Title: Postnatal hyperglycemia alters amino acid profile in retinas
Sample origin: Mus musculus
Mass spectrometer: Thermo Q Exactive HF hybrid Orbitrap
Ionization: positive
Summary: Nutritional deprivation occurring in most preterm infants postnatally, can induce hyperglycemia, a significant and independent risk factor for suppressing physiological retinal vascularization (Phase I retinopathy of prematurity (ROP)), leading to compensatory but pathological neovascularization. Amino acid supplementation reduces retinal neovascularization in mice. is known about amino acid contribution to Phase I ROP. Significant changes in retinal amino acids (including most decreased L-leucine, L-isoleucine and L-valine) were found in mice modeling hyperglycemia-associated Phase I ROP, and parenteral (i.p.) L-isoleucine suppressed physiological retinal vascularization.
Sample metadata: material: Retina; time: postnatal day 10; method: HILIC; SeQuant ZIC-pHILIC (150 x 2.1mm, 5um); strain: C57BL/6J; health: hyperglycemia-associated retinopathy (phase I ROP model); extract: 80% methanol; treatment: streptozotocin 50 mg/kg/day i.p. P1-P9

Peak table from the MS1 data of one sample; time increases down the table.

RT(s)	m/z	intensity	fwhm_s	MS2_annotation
630	86.061	1.5e6	14
632	114.055	6.4e5	17
634	174.087	1.5e7	19
634	144.982	1.8e6	20
634	263.073	1.5e6	16
634	241.129	9.6e5	16	C10H17N4O3+
634	146.980	6.9e5	23
634	139.018	5.5e5	49
634	260.171	4.5e5	18
636	229.118	9.7e5	53
636	213.098	6.3e5	42
637	191.102	3.5e6	11
640	370.052	1.2e6	16	adenosine 5'-monophosphate, C10H14N5O7P [M+Na]+
640	426.047	5.4e5	12
640	233.113	5.2e5	12
640	559.158	4.4e5	9
641	348.070	2.5e7	15
641	231.145	9.9e5	15
643	136.062	7.4e5	16
645	120.066	2.2e7	12
645	132.048	3.2e6	13
645	102.055	2.0e6	10
645	125.076	2.0e6	13
645	74.061	9.4e5	13
645	132.131	7.2e5	9
645	258.184	4.9e5	10
645	695.134	4.8e5	11
645	87.045	4.7e5	17
646	110.072	7.4e5	10
646	280.092	6.3e5	15
646	104.107	4.7e5	15
646	276.191	4.4e5	18
646	131.966	4.4e5	9
648	258.110	6.5e7	16
648	132.049	1.3e7	7
648	146.117	1.1e7	21	C7H16NO2+
648	132.260	4.5e5	7
650	132.104	2.2e7	12
650	132.050	1.3e7	9
650	479.140	8.5e5	10
652	132.496	6.1e5	19
653	389.179	4.4e6	13
653	132.131	2.1e6	9
653	134.083	1.2e6	26
653	87.079	5.4e5	8
653	520.249	4.9e5	9
655	72.056	4.3e5	24
656	131.967	1.0e6	24
656	132.182	7.1e5	17
656	131.970	6.7e5	24
656	132.260	6.6e5	17
656	136.048	4.5e5	17
658	114.067	6.4e6	26
658	525.286	1.5e6	10
658	264.143	1.2e6	15
658	154.059	1.0e6	18
658	285.128	4.5e5	14
659	132.077	2.3e9	26
659	263.146	7.3e7	17
659	133.074	2.5e7	26
660	131.658	7.7e5	23
660	132.497	6.9e5	21
660	131.660	6.7e5	24
660	132.495	6.4e5	24
662	132.105	2.0e7	9
662	132.050	1.9e7	9
662	332.562	8.3e5	17
662	135.084	4.7e5	22
663	132.022	2.1e6	9
665	132.104	2.3e7	12
665	664.117	7.9e5	20
667	90.056	2.4e7	26
667	132.049	1.9e7	10
667	134.077	8.4e5	24
669	132.186	9.0e5	11
669	132.094	8.0e5	23
669	87.079	4.5e5	5
670	217.129	4.0e6	12
670	215.069	8.5e5	11
670	125.996	5.5e5	6
670	190.118	5.5e5	9
670	177.039	4.4e5	12
672	129.066	2.2e6	11
672	261.144	6.7e5	12
672	94.063	5.0e5	14
673	132.049	6.9e6	6
673	110.072	2.2e6	9
675	156.077	2.6e7	14
675	165.088	4.4e6	12
675	230.095	2.0e6	12	Ergothioneine, C9H16N3O2S [M]+
675	125.997	1.8e6	6
675	144.982	8.8e5	29
676	190.071	7.0e5	13
677	147.108	3.0e6	10
677	147.043	2.5e6	6
677	125.996	1.9e6	6
679	229.118	1.3e6	16
679	92.017	9.2e5	17
679	148.004	8.4e5	28
679	110.048	6.7e5	15
679	110.007	4.6e5	15
679	643.107	4.3e5	13
681	126.022	2.8e8	19
681	110.027	5.6e7	16
681	251.036	4.4e7	16
681	308.091	2.0e7	18
681	143.048	1.5e7	19
681	167.048	1.4e7	18
681	146.092	1.4e7	15
681	376.051	7.2e6	13
681	235.041	7.1e6	13
681	127.025	5.5e6	19
681	501.066	4.1e6	13
681	485.071	2.7e6	12
681	626.081	2.2e6	12
681	393.077	1.8e6	13
681	127.021	1.7e6	17
681	610.086	1.4e6	12
681	360.056	8.4e5	15
681	108.012	7.8e5	18
681	127.019	7.2e5	19
681	735.101	7.2e5	12
681	147.172	5.5e5	13
681	751.096	5.1e5	12
681	160.108	4.8e5	15
681	147.141	4.5e5	24
683	147.108	5.7e6	13
683	126.047	2.8e6	10
683	518.093	2.3e6	13
683	125.996	2.3e6	5
683	130.076	2.0e6	11
683	130.022	1.7e6	10
683	110.048	5.3e5	15
683	110.006	5.2e5	16
685	147.044	5.4e6	11
685	125.997	2.9e6	13
685	433.105	6.8e5	16
685	189.123	6.5e5	16
685	397.105	5.4e5	15
685	772.150	5.2e5	10
685	84.031	4.5e5	19
686	171.076	1.2e7	21	C7H11N2O3+
686	522.120	2.7e6	13
686	130.024	2.3e6	13
686	130.077	1.8e6	5
686	272.091	1.5e6	15
686	647.135	8.1e5	13
686	147.174	4.9e5	15
686	169.044	4.7e5	17
688	147.076	5.8e8	21	Glutamine, C5H10N2O3 [M+H]+
688	130.050	2.3e8	21
688	84.045	3.7e7	24
689	101.071	4.7e6	19
689	147.109	4.7e6	16
689	148.073	3.6e6	18
689	130.077	2.4e6	6
691	147.043	4.1e6	11
691	130.023	1.8e6	12
691	293.145	7.4e5	14
691	131.047	6.4e5	18
693	147.109	4.5e6	5
694	175.071	2.3e6	8
694	126.047	7.1e5	9
694	523.105	4.6e5	13
695	273.075	1.6e6	12
697	148.092	1.4e6	12
699	133.061	5.3e6	12
699	154.074	1.8e6	13
699	147.109	9.4e5	11
700	148.060	1.7e8	14
700	176.103	1.3e7	14
700	102.055	4.9e6	14
700	90.056	3.4e6	12
700	104.090	1.5e6	9
700	309.088	4.7e5	11
702	176.055	8.7e6	14
702	104.090	2.1e6	6
702	148.093	1.5e6	11
702	148.028	1.3e6	14
702	158.045	1.1e6	16
703	184.027	4.7e6	11
703	184.117	4.0e6	12
703	125.000	1.5e6	15
703	184.208	8.3e5	9
705	86.046	6.0e5	9
706	184.028	5.6e6	12
706	86.097	1.5e6	17
708	184.073	6.2e8	20
708	104.071	2.6e8	18
708	86.061	4.8e7	18
708	87.045	4.4e7	18
708	367.139	3.2e7	12
708	105.074	1.2e7	18
708	69.034	3.3e6	17
708	128.071	1.7e6	17
708	185.070	1.4e6	20
708	80.050	8.9e5	15
708	98.985	5.8e5	30
708	82.066	4.3e5	17
709	104.052	3.2e6	11
709	427.106	9.2e5	14
709	105.068	6.3e5	18
709	389.121	5.6e5	9
711	87.064	1.8e6	17
711	206.055	1.7e6	18
712	184.119	4.5e6	21
712	104.090	2.6e6	10
712	104.052	2.2e6	15
712	86.075	4.9e5	18
712	87.059	4.6e5	14
714	184.027	2.2e6	6
714	335.114	7.1e5	11
715	262.050	4.1e6	32
715	168.044	7.9e5	13
715	315.158	4.7e5	16
717	162.076	1.0e7	15
717	152.049	8.0e6	15
717	144.065	9.6e5	13	C6H10NO3+
718	134.045	3.0e7	14
718	139.055	7.5e5	14
719	227.114	6.9e6	13	Carnosine, C9H14N4O3 [M+H]+
719	74.024	4.6e5	13
721	76.040	2.5e7	15
721	88.040	2.4e6	18
721	173.021	7.4e5	13
721	399.129	4.7e5	16
723	118.061	1.9e7	13
723	428.037	3.4e6	16
723	110.072	1.1e6	47
724	238.045	5.5e5	13
726	156.077	1.0e7	50	histidine, C6H9N3O2 [M+H]+
726	216.063	8.4e6	14
726	165.088	1.6e6	49
727	106.050	2.1e7	15
729	212.095	7.9e6	40
729	110.057	1.6e6	14
732	276.119	1.6e7	14	C10H18N3O6+
732	192.032	4.0e6	15
732	325.043	2.6e6	13
732	245.113	9.9e5	13
732	625.116	5.1e5	15
732	342.069	4.6e5	14
734	196.039	8.4e5	15
734	245.061	8.3e5	12
736	176.103	3.3e7	15
736	159.076	9.9e6	15
736	212.043	3.7e6	12
736	489.115	2.1e6	14	Citicoline, C14H27N4O11P2 [M]+
736	608.089	1.0e6	15
736	113.071	8.2e5	14
736	116.071	4.5e5	51
736	204.087	4.5e5	16
737	205.082	2.6e6	12	Glutamylglycine, C7H12N2O5 [M+H]+
743	399.144	7.7e6	19
746	176.067	8.3e5	12
746	157.080	4.8e5	50
747	349.054	7.6e5	12
747	139.018	6.9e5	35
750	231.097	1.5e6	14
757	164.008	1.1e6	18
758	305.027	4.8e5	12
758	235.092	4.6e5	15
758	277.139	4.5e5	11
760	241.049	4.5e5	12
761	424.064	9.5e5	9
763	283.045	4.4e6	12
763	175.082	4.4e6	13
763	213.098	4.7e5	89
764	142.026	2.8e7	15
764	277.096	3.5e6	14
764	281.103	8.1e5	14
764	143.030	6.2e5	14
768	308.091	2.1e6	67
769	324.059	2.0e6	12
772	144.982	1.6e6	101
776	146.980	7.0e5	99
783	437.134	7.8e5	14
792	447.068	9.1e5	14
803	584.089	1.1e6	14
803	422.036	7.4e5	14
803	405.009	5.2e5	16
805	268.102	6.4e5	14
808	198.097	7.3e5	15
809	203.052	1.5e6	17
811	223.075	1.7e6	14
811	171.113	5.6e5	128
817	364.065	1.1e7	15
817	152.057	1.1e6	15
817	386.047	9.2e5	17
820	291.130	1.6e6	11	C10H19N4O6+
831	148.060	2.3e6	14
833	305.098	1.5e7	12
833	327.080	4.7e6	15
833	350.155	4.0e6	15
833	631.171	2.2e6	10	C22H32N4NaO16+
834	277.103	8.0e6	14	.gamma.-Glutamyl-L-glutamic Acid, C10H16N2O7 [M+H]+
835	427.095	9.8e5	12
848	142.948	4.6e5	25
855	74.097	4.2e6	29
856	104.089	6.0e5	7
861	709.936	5.5e5	34
862	104.126	2.8e6	9
862	710.222	4.3e5	27
865	242.642	2.2e6	19
867	710.079	6.3e5	35
868	105.111	1.8e7	23
870	104.107	3.1e8	23
871	307.083	4.0e6	13
871	635.142	6.9e5	14
872	613.159	7.0e6	13
874	307.585	7.4e5	16
875	104.088	2.8e6	10
876	104.088	2.5e6	5
876	263.087	4.6e5	10
880	104.126	2.1e6	5
884	126.103	8.0e5	31
885	444.031	8.1e5	18	Guanosine diphosphate, C10H15N5O11P2 [M+H]+
895	131.118	8.7e5	21
901	205.155	4.6e5	18
907	215.016	1.6e6	19
909	156.077	1.2e6	87	histidine, C6H9N3O2 [M+H]+
909	104.071	6.5e5	290
920	464.082	5.2e5	12
962	175.144	3.4e6	21
969	203.150	5.7e6	23	C8H19N4O2+
998	128.954	6.0e5	82
998	86.097	5.0e5	32
1005	298.187	6.4e5	18
1020	189.160	6.9e6	19	Nepsilon,nepsilon,nepsilon-trimethyllysine, C9H20N2O2 [M+H]+
1020	383.129	1.9e6	13
1021	322.076	2.5e7	14	C11H16NO10+
1021	344.058	1.1e7	17	C11H15NNaO10+
1021	665.128	5.7e6	13
1021	367.134	4.6e6	14
1021	304.066	1.2e6	13	C11H14NO9+
1021	360.032	6.2e5	18
1021	660.173	5.1e5	10
1021	339.103	4.8e5	13
1026	100.113	2.9e6	46	C6H14N+
1055	133.097	4.5e6	28
1055	116.071	2.5e6	28
1055	115.087	5.6e5	28
1078	189.135	6.5e5	21
1087	161.128	2.5e6	24	N-Methyllysine, C7H16N2O2 [M+H]+
1097	137.071	2.0e6	29	1-Methylnicotinamide, C7H9N2O [M]+
1101	123.594	9.8e5	22
1102	246.181	1.3e7	22
1119	128.954	8.5e5	108
1148	191.077	8.7e5	30
1148	358.200	6.8e5	25
1152	147.113	3.3e7	25
1152	130.086	7.9e6	23
1152	84.081	2.7e6	26
1152	169.095	2.4e6	26
1152	191.102	8.0e5	22
1153	155.127	3.2e6	24
1153	137.103	5.6e5	23
1212	175.119	4.0e7	32
1212	197.101	6.6e5	25
1213	185.127	1.1e7	31
1215	176.116	5.2e5	29
1215	184.124	5.1e5	28
1221	139.018	1.3e6	545
1221	97.992	4.6e5	526
1239	189.134	2.2e6	25	Homoarginine, C7H16N4O2 [M+H]+
1465	128.927	4.8e5	7
1468	128.980	5.9e5	14
1471	128.927	6.2e5	15
1471	380.874	4.5e5	18
1472	252.928	4.4e5	17
1473	128.953	5.7e7	27
1473	168.946	1.3e7	24
1473	234.917	7.8e6	21
1473	296.918	3.2e6	20
1473	274.910	3.1e6	20
1473	106.972	2.4e6	28
1473	318.900	2.0e6	18
1473	380.900	1.6e6	18
1473	274.936	1.5e6	21
1473	358.918	1.3e6	20
1473	212.935	1.1e6	17
1473	526.883	1.1e6	16
1473	340.882	1.1e6	18
1473	402.882	5.6e5	18
1473	442.901	4.7e5	16
1475	105.043	1.0e6	32
1475	208.938	8.3e5	20
1475	464.883	4.5e5	17
1477	128.980	5.9e5	6
1496	184.920	5.3e5	14
1497	144.927	2.6e6	17
1503	78.956	1.5e6	31
1508	162.899	4.6e5	41
1517	160.901	3.6e6	42
1518	216.868	4.6e5	38
1523	79.990	9.1e5	28
1525	176.875	3.3e7	25
1525	94.930	2.7e7	29
1525	96.928	4.4e6	29
1525	276.831	2.4e6	22
1525	338.832	1.8e6	21
1525	138.919	1.8e6	28
1525	232.841	1.8e6	22
1525	314.787	1.5e6	21
1525	376.787	1.4e6	21
1525	250.051	1.1e6	47
1525	438.788	9.0e5	20
1525	180.871	5.5e5	22
1525	476.744	4.7e5	20
1525	538.744	4.3e5	20
1527	238.875	4.5e5	22
1568	144.927	9.1e5	40
